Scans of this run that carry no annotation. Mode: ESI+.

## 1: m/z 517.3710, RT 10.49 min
91.0569 1
95.0851 1
123.0428 5
137.0578 4
139.0699 1
179.0679 2
179.1051 1
181.0849 4
193.0828 1
195.1024 2
197.0775 1
209.0770 2
211.0964 1
237.1096 2
253.1402 1
255.1212 2
267.1174 1
269.1374 1
271.1154 1
405.2179 2
459.3520 2
461.2584 2
501.3972 1
515.2424 1
515.2972 2
515.3544 4
515.4495 10
517.3710 100

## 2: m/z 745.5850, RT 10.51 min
123.0419 1
396.3243 1
411.3345 8
412.3250 4
413.3267 1
440.2800 1
457.3410 4
458.3447 1
745.5861 100

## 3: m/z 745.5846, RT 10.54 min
121.0636 1
123.0399 1
195.0973 1
197.0787 1
255.1166 1
278.1783 1
343.2267 1
388.3189 1
396.3205 1
411.3336 10
412.3230 6
413.3200 1
422.2657 1
440.2795 4
441.2792 2
442.2902 1
457.3414 6
458.3430 1
743.5854 1
745.5848 100

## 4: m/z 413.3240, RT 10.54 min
121.0637 3
123.0421 9
137.0552 3
153.0513 3
183.0658 4
197.0770 5
209.0785 7
223.0938 9
237.1106 4
251.1239 3
267.1237 3
281.1392 2
283.1177 3
410.2089 3
411.2286 3
411.3070 2
413.3246 100

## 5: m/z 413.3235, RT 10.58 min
95.0836 2
123.0407 11
163.0749 2
181.0812 2
205.1232 2
207.1024 2
207.1304 2
209.0787 8
217.1031 2
223.0943 6
225.1100 3
249.1078 2
251.1236 2
411.1692 2
413.3232 100

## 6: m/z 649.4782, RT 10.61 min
123.0447 4
153.0522 2
181.0852 2
193.0816 2
195.1010 2
197.0774 3
221.1157 2
223.0934 2
237.1120 3
255.1194 3
277.1420 2
279.1204 2
323.1479 2
325.1628 2
329.1587 2
333.2017 2
335.1844 2
337.1625 2
341.1572 2
343.2247 53
344.2268 11
345.2329 3
387.1859 2
549.3920 2
646.5502 3
647.3625 2
647.4430 4
649.4728 100

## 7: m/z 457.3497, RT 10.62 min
123.0422 7
137.0568 5
163.0712 2
179.0661 3
181.0832 3
183.0644 3
193.0856 2
197.0784 2
209.0809 4
211.0928 2
235.1369 1
237.1105 3
237.1485 1
239.0862 2
251.1233 2
253.1408 2
255.1209 1
267.0883 1
267.1198 2
269.1374 1
295.1502 2
327.1469 1
455.2813 1
455.3460 2
457.3497 100

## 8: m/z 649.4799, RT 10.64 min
123.0418 2
329.2431 2
343.2251 51
344.2278 9
345.2328 2
649.4788 100

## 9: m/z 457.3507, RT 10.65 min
121.0613 1
123.0416 4
123.0818 1
137.0587 4
179.0705 2
181.0835 3
183.0589 1
193.0849 2
195.0985 3
197.0790 2
209.0798 5
223.0953 3
235.1341 2
237.1125 2
239.0906 1
249.1478 2
253.1111 2
255.1183 2
263.1265 2
267.1237 2
279.1622 1
295.1487 2
329.1549 2
381.1912 1
455.1878 2
455.2227 3
455.3378 2
457.3506 100

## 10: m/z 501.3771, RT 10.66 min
123.0419 5
137.0580 3
139.0723 1
153.0491 1
179.0689 1
181.0829 3
193.0859 1
195.1002 3
197.0776 3
207.0921 1
209.0765 2
223.0948 3
235.1337 1
237.1091 4
253.1085 2
253.1381 1
254.1059 1
255.1190 2
267.1216 2
295.1518 4
305.1333 1
311.1442 2
499.2444 2
499.3588 4
501.3755 100

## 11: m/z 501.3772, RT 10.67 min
121.0663 2
123.0418 6
137.0580 1
153.0574 1
179.1041 1
181.0837 4
193.0822 2
195.0972 2
197.0824 2
209.0767 3
211.0936 1
223.0987 2
235.1266 2
237.1092 3
239.0888 2
249.1112 1
255.1207 2
295.1508 2
309.1651 1
311.1442 1
319.1398 1
337.1670 1
367.2104 1
425.1758 1
445.2500 1
499.2510 2
499.3338 3
501.3781 100

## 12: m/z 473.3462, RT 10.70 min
123.0427 1
137.0577 3
139.0749 1
181.0815 1
193.0822 1
195.0992 2
197.0755 2
209.0785 2
251.1279 1
263.1637 1
267.1297 2
305.1604 2
311.1463 2
361.2097 1
415.2858 2
471.2392 1
471.2976 3
471.3313 3
471.3772 2
473.3465 100

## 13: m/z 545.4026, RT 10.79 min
121.0589 1
123.0404 3
137.0596 2
139.0766 1
165.0886 1
193.0824 1
195.0996 2
205.0831 1
209.0775 2
222.1212 1
223.0936 1
237.1381 1
239.0881 1
253.1076 1
281.1318 1
293.1368 1
457.2970 1
485.3929 1
542.2826 1
543.3217 2
543.3777 3
543.4101 2
543.4663 4
545.4026 100

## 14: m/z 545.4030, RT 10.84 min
123.0418 3
124.0872 1
137.0582 1
175.0358 1
181.0832 3
191.0662 2
193.0863 1
195.0992 1
197.0781 2
209.0782 2
221.1134 1
251.1301 1
253.1415 2
267.1194 2
269.1385 1
295.1501 1
335.1795 1
339.1549 1
349.1845 2
487.3386 2
487.4194 1
542.3047 1
543.2726 2
543.4009 5
543.4749 3
545.4037 100

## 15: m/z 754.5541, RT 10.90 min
88.1120 6
123.0416 3
209.0778 4
237.1071 4
287.2378 5
294.2801 4
295.1519 3
351.2261 5
374.3416 32
375.3429 8
390.3375 4
392.3509 7
393.3571 3
412.3188 100
413.3205 20
414.3242 4
697.6435 3
710.3777 4
711.3782 9
712.3852 8
718.5740 85
719.5797 36
720.5819 7
751.5129 14
752.5281 10
754.5519 10

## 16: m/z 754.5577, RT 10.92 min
88.1120 10
137.0587 5
181.0828 4
198.1885 3
203.1785 3
269.2273 3
294.2772 7
374.3415 41
375.3475 10
390.3370 3
392.3528 6
412.3191 100
413.3231 23
414.3304 6
448.2969 3
685.5711 5
710.3843 4
711.3831 8
712.3857 5
713.3831 3
718.5737 71
719.5803 40
720.5825 8
751.5186 16
752.5220 13
754.5531 15

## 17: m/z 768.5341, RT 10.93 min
88.1121 6
123.0404 9
137.0572 4
144.0820 15
147.1154 4
177.0903 5
181.0846 7
193.0811 4
195.0985 7
221.1185 4
237.1088 8
251.1280 4
309.1690 4
369.1865 4
404.3192 4
426.2985 66
427.3051 17
428.3127 22
429.3214 5
446.3259 4
732.5533 100
733.5569 62
734.5664 36
735.5768 14
736.5920 4
765.5343 13
766.5343 11
768.5320 93

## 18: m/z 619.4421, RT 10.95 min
123.0421 3
177.0911 2
181.0846 2
197.0762 2
209.0814 2
211.0963 2
221.1149 1
223.0964 2
251.1258 2
253.1430 2
293.1393 1
295.1529 2
307.1485 1
311.1463 2
329.1594 2
363.1806 1
365.1876 1
391.2358 1
540.0106 2
558.0178 2
616.4665 1
616.5421 2
617.3232 2
617.3782 2
617.4258 3
617.4762 2
617.5328 2
619.4418 100

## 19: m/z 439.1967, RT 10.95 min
97.0670 23
121.0636 61
123.0416 100
137.0592 69
138.0625 22
165.0532 34
169.0496 22
179.0704 40
179.1060 23
181.0841 68
193.0845 73
195.1033 27
197.0817 38
209.0785 34
221.1168 26
237.1082 54
249.1117 22
251.1253 31
253.1046 23
265.1071 21
267.1228 42
279.1599 24
295.1526 21
311.1471 48
325.1682 25
379.1695 21
437.2234 68
439.2011 32

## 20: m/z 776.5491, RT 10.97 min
116.0706 4
353.2380 3
392.3542 3
396.3244 100
397.3277 28
414.3349 24
415.3374 6
432.3019 15
704.5968 21
705.5994 11
740.5758 4
773.6291 9
774.6319 5
776.5500 4

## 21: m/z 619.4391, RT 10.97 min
121.0594 1
123.0416 2
163.0716 1
177.0937 1
179.1072 1
180.0758 1
181.0844 2
191.0674 1
193.0822 2
197.0813 1
209.0765 1
211.0910 1
235.0951 1
237.1069 1
265.1057 1
277.1776 1
323.1472 2
325.1426 1
329.1610 2
335.1508 1
363.1787 1
367.2102 1
540.0024 2
616.5240 2
617.3253 2
617.4323 3
617.5147 2
619.4402 100

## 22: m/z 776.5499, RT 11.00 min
116.0712 4
392.3492 3
396.3250 100
397.3268 24
398.3273 4
400.2855 4
414.3354 21
415.3398 6
432.3002 9
704.5976 22
705.5982 12
740.5684 4
773.6404 6
774.6414 3
776.5562 4

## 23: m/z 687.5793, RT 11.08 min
123.0414 1
181.0829 1
195.0986 1
211.0962 1
223.0942 1
255.1203 1
309.1302 1
329.1542 1
381.1882 1
685.4313 2
685.5661 6
687.5790 100

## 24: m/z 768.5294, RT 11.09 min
386.3057 3
424.2819 10
425.2884 3
426.2976 68
427.3012 14
428.3044 3
730.5427 4
732.5522 93
733.5552 43
734.5593 12
765.5271 5
766.5303 4
768.5289 100

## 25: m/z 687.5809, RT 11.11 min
685.5663 1
687.5808 100

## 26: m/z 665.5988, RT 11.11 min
360.3274 75
361.3305 20
377.3539 100
378.3571 26
379.3610 4
663.4669 9
665.5986 18

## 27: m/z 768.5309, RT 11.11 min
88.1121 2
137.0601 2
267.1187 2
278.1761 3
424.2847 7
425.2844 2
426.2985 49
427.3020 14
428.3159 3
730.5434 4
732.5533 49
733.5560 22
734.5626 5
765.5373 7
766.5341 5
768.5311 100

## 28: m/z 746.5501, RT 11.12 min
88.1131 34
137.0582 11
138.0913 19
196.1719 15
198.1836 12
210.1879 12
226.1802 33
252.1928 10
254.2172 16
264.1951 44
278.2083 11
281.1902 13
282.2060 14
299.2042 28
314.1878 30
317.2128 15
368.2940 31
386.3074 76
387.3076 24
404.3164 74
405.3159 14
440.2938 19
442.2946 19
687.5811 100
688.5846 31
689.5925 16
743.6154 15
744.6097 15

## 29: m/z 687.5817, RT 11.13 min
687.5818 100

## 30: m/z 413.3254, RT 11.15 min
123.0452 6
209.0770 4
237.1095 3
255.1264 4
283.1534 3
413.3261 100

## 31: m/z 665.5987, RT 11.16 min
360.3273 84
361.3305 23
377.3538 100
378.3572 28
379.3616 4
665.5994 16

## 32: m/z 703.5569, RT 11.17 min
123.0436 4
137.0596 4
179.0692 5
181.0880 4
195.1008 3
209.0797 4
221.1144 5
283.1136 4
295.1611 4
329.1587 3
360.3257 77
361.3285 12
362.3377 5
377.3540 97
378.3555 24
379.3631 4
413.3274 8
414.3342 4
665.6039 20
666.6071 6
700.5815 6
700.6348 4
701.5747 14
703.5570 100

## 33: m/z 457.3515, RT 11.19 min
121.0632 2
123.0401 3
137.0565 2
139.0694 1
163.0717 1
165.0544 2
181.0844 4
193.0807 2
195.0988 2
197.0774 3
209.0792 2
223.0941 2
255.1200 1
267.1197 2
269.1070 1
457.3510 100

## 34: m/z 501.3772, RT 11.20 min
121.0612 1
123.0418 3
137.0577 2
139.0751 1
165.0520 2
177.0908 2
181.0841 3
195.0989 4
197.0800 2
221.1124 1
223.0945 1
237.1125 2
239.1277 1
251.1269 2
255.1149 1
295.1564 2
499.2602 1
499.3272 2
499.3625 2
501.3784 100

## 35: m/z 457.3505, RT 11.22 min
121.0606 3
123.0418 5
125.0162 2
137.0557 4
139.0726 1
165.0528 2
165.0906 2
179.1037 1
181.0814 2
195.1023 2
197.0784 1
209.0775 3
221.1192 1
223.0976 3
235.1383 2
237.1123 5
239.0917 2
255.1205 5
267.1221 3
268.1173 1
269.1397 1
283.1165 2
309.1705 1
339.1421 1
455.2170 1
455.3312 2
457.3512 100

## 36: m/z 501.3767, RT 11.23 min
121.0623 1
123.0418 2
137.0568 2
138.0640 1
179.0673 1
179.1051 1
181.0831 3
193.0815 1
195.0982 2
197.0804 2
209.0821 1
221.1167 1
223.0942 1
235.1308 2
237.1102 1
251.0902 1
251.1280 1
253.1454 1
255.1213 2
295.1483 1
305.1573 2
311.1497 1
369.1866 1
498.2945 1
499.2534 2
499.3734 1
501.3771 100

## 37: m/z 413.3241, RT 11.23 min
121.0639 2
123.0419 4
137.0583 3
179.1073 3
181.0530 2
181.0862 4
197.0742 3
209.0793 7
211.0970 3
225.0738 2
255.1192 3
265.1417 2
283.1191 2
295.1536 3
411.2069 3
413.3242 100

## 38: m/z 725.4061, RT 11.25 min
80.9486 19
123.0426 12
137.0587 6
181.0832 8
303.2353 17
325.2196 9
346.3099 6
347.1957 25
351.1850 8
351.2285 100
352.2322 9
365.2069 7
383.1761 8
609.4643 9
631.4716 20
632.4747 9
653.4523 37
654.4589 16
655.4582 6
685.4343 17
687.5804 24
688.5805 13
689.4297 16
721.5020 7
722.5082 14
722.6605 6
723.5097 8
723.5718 7

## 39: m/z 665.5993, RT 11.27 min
123.0424 5
181.0823 5
295.1540 4
307.1549 4
311.1471 5
360.3277 72
361.3310 18
377.3542 87
378.3573 22
663.4661 100
665.5992 17

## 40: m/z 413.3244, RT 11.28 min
123.0412 4
181.0821 3
191.0320 2
195.0996 2
209.0771 8
211.0931 3
237.1107 2
255.1202 2
279.1584 2
283.1179 3
411.2034 5
411.2343 6
413.3246 100

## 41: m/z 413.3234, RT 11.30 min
123.0403 5
123.0801 2
137.0557 2
137.0955 2
179.0678 3
181.0826 6
183.0615 2
195.0977 2
209.0785 6
223.0952 2
237.1103 3
255.1232 2
265.1060 2
267.1171 3
411.1912 2
413.3236 100

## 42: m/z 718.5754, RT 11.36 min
123.0420 3
376.3572 5
394.3719 3
412.3200 82
413.3246 22
414.3283 4
430.3485 3
687.5756 3
718.5757 100

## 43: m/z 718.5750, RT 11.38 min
376.3563 4
412.3190 86
413.3226 23
414.3259 4
718.5751 100

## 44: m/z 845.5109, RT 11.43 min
144.0800 11
445.3195 3
467.3029 100
468.3058 31
469.3123 6
485.3135 8
503.2795 9
773.5574 32
774.5630 17
775.5632 4
809.5367 11
810.5386 5
811.5345 4

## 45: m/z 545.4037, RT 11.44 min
123.0431 4
137.0572 1
165.0559 1
179.0684 1
181.0878 2
193.0827 3
195.0934 1
197.0769 2
209.0785 3
223.0922 2
235.1308 2
237.1120 2
239.0824 1
249.1085 1
255.1168 2
267.1172 2
269.1343 1
293.1768 1
355.1615 1
389.3025 1
543.3129 1
543.3848 3
543.4419 2
545.4014 100

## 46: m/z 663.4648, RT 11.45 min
123.0408 6
124.0503 2
137.0530 2
181.0807 3
191.0671 2
195.0996 2
197.0779 2
207.1016 2
233.1136 2
235.1311 3
237.1117 3
253.1098 2
255.1240 2
323.1502 2
329.1575 2
331.1873 2
337.1648 2
353.1927 2
360.3250 3
361.3371 2
363.1806 2
377.3547 6
378.3592 3
379.1761 3
495.2137 2
660.6104 2
661.4453 5
663.4656 100

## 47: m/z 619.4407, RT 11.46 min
123.0416 2
137.0562 1
163.0733 1
165.0872 1
181.0823 2
209.0779 1
211.0912 1
223.0943 1
237.1082 2
249.1462 1
251.1278 1
253.1415 1
255.1234 1
277.1725 1
279.1225 1
295.1494 1
323.1520 2
375.2950 1
540.0050 1
543.5033 1
616.5289 1
617.4257 3
617.5139 2
619.4395 100

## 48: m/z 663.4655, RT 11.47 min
123.0427 3
137.0593 1
163.0717 2
177.0869 2
179.0643 1
207.1008 2
209.0805 4
237.1064 2
253.1123 1
255.1186 2
267.1147 2
293.1402 2
295.1545 1
321.1640 2
323.1425 2
329.1697 2
339.1361 2
345.1475 1
360.3218 3
363.1776 2
365.1623 1
371.1677 1
377.3592 2
393.1926 1
473.2366 2
661.3661 2
661.4590 5
663.4649 100

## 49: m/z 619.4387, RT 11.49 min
123.0408 2
137.0582 2
163.0728 1
165.0551 1
193.0863 1
195.0993 1
197.0801 1
211.0943 1
223.0934 3
233.1136 1
235.1334 1
237.1108 2
255.1163 1
277.1381 1
293.1309 1
307.1493 1
311.1438 1
321.1640 1
329.1589 1
333.2090 1
347.2616 1
351.1720 1
385.1957 1
539.9988 1
617.2875 1
617.3525 1
617.4185 4
619.4392 100

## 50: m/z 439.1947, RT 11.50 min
121.0598 69
123.0415 100
137.0574 83
177.0903 36
179.0702 45
179.1072 40
181.0832 81
193.0872 77
194.0857 41
195.0968 67
197.0779 32
207.1015 31
209.0765 97
221.1131 34
223.0960 34
225.0734 44
235.1274 62
237.1120 80
237.1458 31
251.1245 65
267.1199 64
281.0970 37
293.0995 32
293.1751 38
295.1523 48
307.1509 47
379.2176 35
437.2181 98

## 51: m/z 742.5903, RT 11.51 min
88.1128 14
123.0432 10
137.0572 7
181.0864 7
195.1005 6
209.0788 4
237.1127 5
253.1059 6
254.2462 4
289.2555 5
293.1739 4
376.3586 54
377.3615 17
394.3698 19
395.3698 6
396.3263 18
398.3412 100
399.3422 27
400.3579 6
416.3521 7
439.2322 4
684.6205 5
706.6143 78
707.6181 34
708.6141 7
739.6814 10
740.7025 8
742.5889 33

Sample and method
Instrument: maXis
Sample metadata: material: synthetic N-acyl amide mixture from C20:3 fatty acid; method: LC-MS/MS positive mode, maXis Q-ToF; run type: standard
Title: Synthetic mixtures of acyl amides
Keywords: acyl amides, lipid
Accession: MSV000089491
